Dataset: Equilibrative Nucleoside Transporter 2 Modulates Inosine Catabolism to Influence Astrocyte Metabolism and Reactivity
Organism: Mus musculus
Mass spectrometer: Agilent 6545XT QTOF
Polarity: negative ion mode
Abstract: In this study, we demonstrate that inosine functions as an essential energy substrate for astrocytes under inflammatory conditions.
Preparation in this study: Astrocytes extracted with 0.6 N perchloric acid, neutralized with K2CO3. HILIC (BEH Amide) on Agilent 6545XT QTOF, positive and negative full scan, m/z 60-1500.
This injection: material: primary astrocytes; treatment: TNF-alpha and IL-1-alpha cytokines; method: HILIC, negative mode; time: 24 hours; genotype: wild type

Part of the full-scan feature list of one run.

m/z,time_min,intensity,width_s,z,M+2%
788.8,3.40,4.8e2,17,-,-
648.9,3.42,1.8e4,18,1,-
256.0,3.42,1.2e3,20,-,-
257.0,3.43,2.8e3,20,-,-
157.0,3.45,4.0e5,21,-,-
646.9,3.45,5.5e4,18,1,-
61.0,3.45,6.2e2,27,-,-
355.9,3.45,9.1e2,19,-,-
1176.7,3.45,6.9e2,19,-,-
59.0,3.46,1.8e5,26,-,-
943.8,3.46,7.7e2,17,-,-
158.0,3.47,1.0e4,21,-,-
745.9,3.47,3.1e3,17,-,-
650.9,3.47,2.0e3,19,-,-
991.8,3.47,3.7e2,13,-,-
744.9,3.50,3.7e4,17,-,-
746.8,3.50,1.5e4,17,-,-
60.0,3.50,2.4e3,27,-,-
255.0,3.51,2.7e4,20,-,-
1039.8,3.51,1.1e3,16,-,-
941.8,3.52,1.4e3,16,-,-
944.8,3.52,9.9e2,16,-,-
844.8,3.53,8.7e3,16,1,-
843.8,3.53,2.1e3,16,-,-
549.9,3.54,3.1e3,19,-,-
356.9,3.54,8.1e2,18,-,-
1234.7,3.54,7.3e2,14,1,-
747.8,3.55,1.5e3,17,-,-
1333.7,3.55,4.0e2,10,-,-
1038.8,3.55,2.9e3,16,-,-
748.8,3.55,2.0e3,17,-,-
1139.8,3.55,4.3e2,12,1,-
842.8,3.56,1.8e4,16,-,-
846.8,3.56,1.5e3,17,-,-
453.9,3.56,1.3e3,19,-,-
1187.7,3.56,4.4e2,12,-,-
1285.7,3.56,4.0e2,12,1,-
1236.7,3.57,9.6e2,14,1,-
942.8,3.58,4.5e3,16,-,-
454.9,3.58,1.4e3,18,-,-
1136.8,3.58,9.8e2,14,1,-
1088.8,3.58,4.8e2,14,1,-
352.9,3.59,1.1e5,19,1,14
450.9,3.59,1.0e5,18,1,19
1186.7,3.59,4.0e2,12,-,-
548.9,3.60,4.7e4,18,-,-
550.9,3.60,1.2e4,18,-,-
940.8,3.60,7.7e3,15,-,-
1040.8,3.60,2.2e3,15,1,29
1284.7,3.60,4.0e2,11,-,-
159.0,3.60,1.8e4,21,-,-
1334.7,3.60,5.1e2,14,-,-
1138.8,3.61,1.2e3,15,-,-
630.9,3.63,7.8e3,2,-,-
728.9,3.63,6.4e3,1,-,-
826.9,3.63,4.0e3,2,-,-
730.9,3.63,2.5e3,2,-,-
434.9,3.64,2.6e4,2,-,-
337.0,3.64,2.5e4,2,-,-
239.0,3.64,1.5e4,2,-,-
532.9,3.64,9.3e3,1,-,-
516.9,3.64,8.2e3,1,-,-
436.9,3.64,3.3e3,2,-,-
339.0,3.64,2.4e3,2,-,-
990.8,3.64,5.2e2,17,-,-
321.0,3.65,3.4e4,2,1,4
419.0,3.65,2.5e4,2,1,8
501.0,3.65,1.2e4,2,-,-
599.0,3.65,9.1e3,1,-,-
681.0,3.65,8.3e3,2,1,-
778.9,3.65,4.1e3,1,-,-
99.0,3.65,1.4e3,3,-,-
503.0,3.65,1.1e3,2,-,-
403.0,3.65,4.7e4,2,1,4
583.0,3.65,1.5e4,2,1,10
763.0,3.65,5.4e3,2,-,-
926.9,3.65,1.6e3,4,1,-
361.0,3.65,1.4e3,2,-,-
88.0,3.65,1.1e3,3,-,-
524.9,3.65,8.2e2,2,-,-
966.8,3.65,6.6e2,2,-,-
485.0,3.66,2.8e4,3,1,4
665.0,3.66,1.8e4,3,1,9
747.0,3.66,1.2e4,2,-,-
829.0,3.66,5.1e3,3,1,15
263.0,3.66,2.1e3,5,-,-
606.9,3.66,1.5e3,3,-,-
770.9,3.66,1.3e3,6,-,-
852.9,3.66,1.2e3,5,-,-
688.9,3.66,1.2e3,2,-,-
1008.9,3.66,9.7e2,3,-,-
950.9,3.66,8.3e2,2,-,-
443.0,3.66,8.2e2,9,-,-
868.9,3.66,6.3e2,2,-,-
225.0,3.66,5.1e2,4,-,-
607.0,3.66,5.1e2,5,-,-
212.1,3.66,4.3e2,2,-,-
141.0,3.67,8.4e5,6,1,-
223.0,3.67,8.7e4,5,-,-
649.0,3.67,4.6e4,4,1,4
567.0,3.67,3.6e4,4,1,4
911.0,3.67,2.3e3,4,1,17
993.0,3.67,1.6e3,3,-,-
934.9,3.67,1.1e3,4,-,-
1016.9,3.67,7.4e2,4,1,-
97.0,3.67,6.3e2,7,-,-
1075.0,3.67,6.0e2,3,-,-
1099.0,3.67,3.7e2,3,-,-
756.0,3.67,3.7e2,3,-,-
731.0,3.68,2.9e4,3,1,5
1157.0,3.68,4.3e2,2,-,-
387.0,3.69,2.5e5,4,1,1
305.0,3.69,2.0e5,4,1,1
469.0,3.69,1.2e5,4,1,1
551.0,3.69,9.4e4,3,1,1
813.0,3.69,1.1e4,3,1,6
895.0,3.69,4.3e3,3,1,9
977.0,3.69,2.8e3,3,1,-
961.0,3.69,2.2e3,2,-,-
919.0,3.69,1.4e3,4,-,-
1001.0,3.69,1.1e3,3,1,-
1059.0,3.69,1.0e3,3,-,-
127.0,3.69,8.0e2,6,-,-
1010.0,3.69,4.0e2,3,-,-
1030.0,3.69,3.9e2,2,-,-
969.0,3.69,3.9e2,3,-,-
633.0,3.70,8.4e4,3,1,2
715.0,3.70,4.9e4,3,1,2
797.0,3.70,1.5e4,2,1,3
879.0,3.70,4.2e3,2,1,-
224.0,3.70,2.9e3,5,-,-
657.0,3.70,2.7e3,3,1,-
739.0,3.70,2.0e3,3,-,-
837.0,3.70,1.8e3,4,-,-
509.0,3.70,1.8e3,4,-,-
821.0,3.70,1.5e3,3,1,-
903.0,3.70,1.2e3,3,-,-
985.0,3.70,1.0e3,3,-,-
1043.0,3.70,6.2e2,2,-,-
1083.0,3.70,5.4e2,3,-,-
1141.0,3.70,5.2e2,2,-,-
575.0,3.70,3.0e3,4,-,-
493.0,3.70,2.5e3,4,-,-
427.0,3.70,1.9e3,5,-,-
755.0,3.70,1.9e3,4,-,-
591.0,3.70,7.1e2,3,-,-
345.0,3.71,4.1e3,6,1,-
411.0,3.71,4.1e3,5,-,-
329.0,3.71,3.1e3,6,-,-
591.0,3.71,2.7e3,5,-,-
673.0,3.71,2.0e3,6,-,-
525.0,3.71,1.0e3,5,-,-
509.0,3.72,1.8e3,6,-,-
540.9,3.72,4.5e2,4,-,-
247.0,3.73,1.8e3,5,-,-
427.0,3.73,1.5e3,4,-,-
99.0,3.74,2.3e3,6,-,-
181.0,3.74,1.4e3,5,-,-
524.9,3.74,8.4e2,3,-,-
622.9,3.74,7.3e2,3,-,-
704.9,3.74,4.6e2,2,-,-
646.9,3.74,3.9e2,2,-,-
157.0,3.75,4.0e3,6,-,-
345.0,3.75,1.2e3,5,-,-
279.0,3.75,5.2e2,3,-,-
376.9,3.75,3.7e2,7,-,-
119.0,3.77,6.3e3,3,1,-
217.0,3.78,3.6e2,31,-,-
278.9,3.79,5.2e2,10,-,-
61.0,3.86,5.3e2,8,-,-
195.1,3.87,4.0e2,5,-,-
536.1,3.95,6.4e2,4,-,-
220.9,3.95,4.9e2,28,-,-
183.0,3.96,4.6e2,7,-,-
83.0,3.98,2.5e3,25,-,-
198.0,3.98,3.5e2,4,-,-
85.0,3.99,9.2e2,20,-,-
145.1,4.00,4.9e3,7,-,-
127.1,4.00,9.3e2,6,-,-
98.9,4.00,3.4e4,98,-,-
104.0,4.06,2.1e3,6,-,-
74.0,4.06,1.0e3,8,-,-
87.0,4.06,5.4e2,7,-,-
79.0,4.10,8.9e2,6,-,-
242.1,4.11,6.9e3,6,1,-
316.1,4.11,4.1e3,6,1,-
171.0,4.12,6.4e2,5,-,-
66.0,4.13,5.3e2,17,-,-
99.0,4.14,5.1e2,5,-,-
161.0,4.14,3.5e2,4,-,-
61.0,4.16,4.7e2,18,-,-
129.0,4.22,1.3e3,5,-,-
85.0,4.23,1.5e4,5,1,11
131.0,4.24,5.5e2,3,-,-
214.0,4.26,3.6e3,6,-,-
140.0,4.26,4.5e2,6,-,-
125.0,4.35,8.4e2,4,-,-
179.1,4.36,5.4e4,5,1,1
161.0,4.36,2.9e3,6,-,-
87.0,4.36,2.6e3,5,-,-
359.1,4.36,1.0e3,5,-,-
99.0,4.37,9.4e2,5,-,-
71.0,4.37,4.9e2,6,-,-
239.1,4.38,5.9e2,8,-,-
100.9,4.40,8.5e3,99,-,-
117.0,4.44,5.7e2,9,-,-
73.0,4.48,2.5e3,4,-,-
115.0,4.49,4.2e2,2,-,-
421.1,4.50,9.2e3,3,1,7
174.0,4.50,2.3e3,3,-,-
88.0,4.50,2.1e3,3,-,-
306.1,4.50,1.9e3,3,-,-
130.1,4.50,1.8e3,3,-,-
147.0,4.50,7.3e2,5,-,-
459.0,4.50,4.8e2,3,-,-
129.0,4.50,4.7e2,4,-,-
101.0,4.50,3.6e2,2,-,-
419.1,4.51,9.6e2,4,-,-
168.0,4.53,1.0e3,5,-,-
128.0,4.54,3.7e3,4,-,-
184.0,4.54,9.6e2,5,-,-
85.0,4.54,5.5e2,7,-,-
102.1,4.54,1.9e4,4,1,-
146.0,4.54,1.9e4,4,1,-
307.1,4.62,4.9e2,4,-,-
132.0,4.64,9.3e3,3,1,-
170.0,4.64,4.4e2,3,-,-
114.0,4.64,4.3e2,3,-,-
72.0,4.64,3.5e2,2,-,-
88.0,4.65,9.9e3,4,-,-
154.0,4.65,3.9e2,3,-,-
71.0,4.67,2.3e3,5,-,-
115.0,4.68,2.9e3,5,-,-
89.0,4.68,9.8e2,5,-,-
225.1,4.69,2.0e3,5,-,-
73.0,4.69,1.4e3,4,-,-
255.2,4.69,4.5e2,61,-,-
133.0,4.69,3.4e3,4,-,-
160.1,4.71,5.4e2,3,-,-
157.0,4.78,6.3e2,25,-,-
272.1,4.79,4.3e2,2,-,-
79.0,4.86,2.0e3,4,-,-
81.0,4.86,1.6e3,4,-,-
386.0,4.86,6.9e2,3,-,-
434.1,4.87,9.8e2,4,-,-
62.0,4.95,3.5e2,6,-,-
346.1,5.04,1.5e3,3,-,-
141.0,5.04,9.2e2,35,-,-
136.9,5.10,4.3e2,19,-,-
662.1,5.13,5.6e2,3,-,-
606.1,5.14,7.4e3,3,1,-
644.0,5.14,6.1e2,3,-,-
628.1,5.14,4.1e2,2,-,-
97.0,5.14,5.3e3,3,-,-
146.0,5.14,4.4e3,4,1,-
121.0,5.14,2.1e3,19,-,-
190.0,5.14,1.4e3,4,-,-
77.0,5.14,1.1e3,19,-,-
80.0,5.14,7.6e2,2,-,-
176.9,5.15,7.5e2,5,-,-
333.1,5.16,2.3e3,3,-,-
116.9,5.16,8.2e2,13,-,-
66.0,5.19,5.9e2,64,-,-
157.0,5.19,3.7e2,4,-,-
197.0,5.21,7.9e2,7,-,-
173.0,5.23,2.2e3,7,-,-
154.9,5.23,1.6e3,7,-,-
136.9,5.23,5.9e2,6,-,-
78.0,5.23,3.7e2,21,-,-
119.0,5.24,2.2e3,71,-,-
487.1,5.24,7.5e2,3,-,-
428.0,5.24,4.2e2,2,-,-
323.0,5.27,4.8e3,3,1,-
317.1,5.28,9.5e2,2,-,-
401.0,5.28,6.6e2,2,-,-
79.0,5.29,3.5e4,3,-,-
210.0,5.29,1.4e3,3,-,-
232.0,5.29,6.3e2,3,-,-
199.0,5.29,4.0e2,2,-,-
146.0,5.29,4.7e3,7,1,-
524.1,5.29,2.3e3,2,-,-
190.0,5.29,1.5e3,11,-,-
248.0,5.29,5.9e2,3,-,-
121.0,5.30,2.5e3,9,-,-
95.0,5.31,1.1e3,52,-,-
77.0,5.32,4.5e3,85,-,-
85.0,5.33,3.2e3,3,-,-
62.0,5.33,5.3e2,19,-,-
129.0,5.33,5.0e2,2,-,-
141.0,5.34,7.3e2,6,-,-
173.0,5.34,1.8e3,6,-,-
445.1,5.34,1.4e3,3,-,-
347.0,5.36,6.8e3,3,1,-
136.9,5.36,4.7e2,6,-,-
154.9,5.37,1.4e3,6,-,-
234.0,5.39,4.0e2,3,-,-
194.9,5.40,1.2e3,18,-,-
165.0,5.40,6.4e2,13,-,-
196.9,5.44,8.9e2,11,-,-
63.0,5.45,2.3e3,9,-,-
216.9,5.45,7.7e2,12,-,-
314.9,5.45,6.8e2,7,-,-
232.9,5.45,6.1e2,11,-,-
428.9,5.45,6.0e2,9,-,-
199.0,5.45,5.7e2,5,-,-
79.0,5.46,3.9e5,9,-,-
97.0,5.46,1.4e5,5,-,-
194.9,5.46,1.7e4,6,-,-
176.9,5.46,7.5e3,6,-,-
292.9,5.46,4.0e3,6,-,-
236.9,5.46,3.4e3,4,-,-
278.9,5.46,2.9e3,4,-,-
81.0,5.46,1.4e3,11,-,-
174.9,5.46,1.2e3,5,-,-
254.9,5.46,1.2e3,5,-,-
414.8,5.46,9.8e2,4,-,-
334.9,5.46,9.2e2,4,-,-
330.9,5.46,7.7e2,7,-,-
412.9,5.46,4.9e2,6,-,-
314.9,5.46,4.8e2,4,-,-
198.9,5.46,3.8e2,9,-,-
338.9,5.46,3.8e2,2,-,-
390.9,5.47,1.1e3,6,-,-
156.9,5.47,9.5e2,3,-,-
158.9,5.47,6.1e2,6,-,-
296.9,5.47,6.0e2,5,-,-
512.8,5.47,4.5e2,4,-,-
488.9,5.47,4.3e2,5,-,-
99.0,5.48,7.2e2,6,-,-
354.1,5.49,2.2e3,3,-,-
259.0,5.49,3.6e2,3,-,-
426.0,5.49,8.6e3,3,1,-
178.9,5.52,2.1e3,11,-,-
322.0,5.54,4.8e2,3,-,-
140.0,5.55,2.9e3,4,-,-
167.0,5.58,3.3e3,3,-,-
185.0,5.59,1.1e3,4,-,-
338.1,5.63,1.7e3,3,-,-
73.0,5.63,4.1e2,2,-,-
194.9,5.70,1.3e3,3,-,-
147.0,5.71,1.4e3,12,-,-
168.0,5.73,2.9e3,6,-,-
726.1,5.73,2.5e3,3,1,-
362.6,5.73,1.7e3,3,-,-
129.0,5.73,1.3e3,16,-,-
363.1,5.73,7.2e2,2,-,-
103.0,5.73,3.8e2,6,-,-
340.6,5.73,3.7e2,2,-,-
111.0,5.73,5.2e3,25,-,-
403.0,5.73,4.8e2,3,-,-
191.0,5.74,7.9e3,32,1,-
85.0,5.74,3.9e3,25,-,-
242.1,5.74,5.1e2,7,-,-
194.9,5.75,1.3e3,5,-,-
87.0,5.76,6.6e3,24,-,-
337.0,5.76,5.5e2,14,-,-
295.0,5.78,1.7e3,13,-,-
174.9,5.78,2.0e3,10,-,-
234.9,5.79,7.4e2,9,-,-
610.1,5.80,1.2e3,3,-,-
373.0,5.82,4.3e2,8,-,-
294.0,5.84,4.3e2,12,-,-
59.0,5.85,4.0e2,13,-,-
178.9,5.85,4.0e2,15,-,-
252.9,5.85,3.8e2,7,-,-
155.0,5.86,4.5e2,14,-,-
116.9,5.87,5.2e2,8,-,-
592.1,5.89,2.3e3,2,-,-
236.9,5.90,3.8e2,3,-,-
506.0,5.92,5.0e4,3,1,1
528.0,5.92,1.0e3,5,-,-
426.0,5.92,6.8e2,5,-,-
158.9,5.92,4.1e2,3,-,-
543.9,5.93,7.9e2,6,-,-
579.0,5.93,5.0e3,2,-,-
216.1,5.97,1.2e3,3,-,-
320.1,5.98,1.1e4,3,1,-
302.1,5.98,7.2e3,3,1,-
240.1,5.98,2.6e3,3,-,-
110.0,5.98,1.8e3,3,-,-
196.0,5.98,4.1e2,3,-,-
97.0,6.00,4.1e3,18,-,-
164.0,6.02,5.2e2,14,-,-
294.0,6.03,3.8e2,12,-,-
255.2,6.04,4.5e2,261,-,-
442.0,6.07,6.4e2,4,-,-
259.0,6.08,5.4e2,2,-,-
436.1,6.09,1.1e3,4,-,-
116.9,6.10,7.4e2,14,-,-
79.0,6.11,1.1e4,5,-,-
59.0,6.11,5.6e2,16,-,-
141.0,6.11,4.6e2,9,-,-
194.9,6.15,1.5e3,15,1,-
483.0,6.18,2.4e3,3,-,-
176.9,6.18,9.4e2,15,-,-
435.1,6.18,8.0e2,15,-,-
403.6,6.21,5.7e2,5,-,-
611.1,6.23,4.0e4,3,1,5
272.1,6.23,9.8e2,4,-,-
305.6,6.23,7.9e2,4,-,-
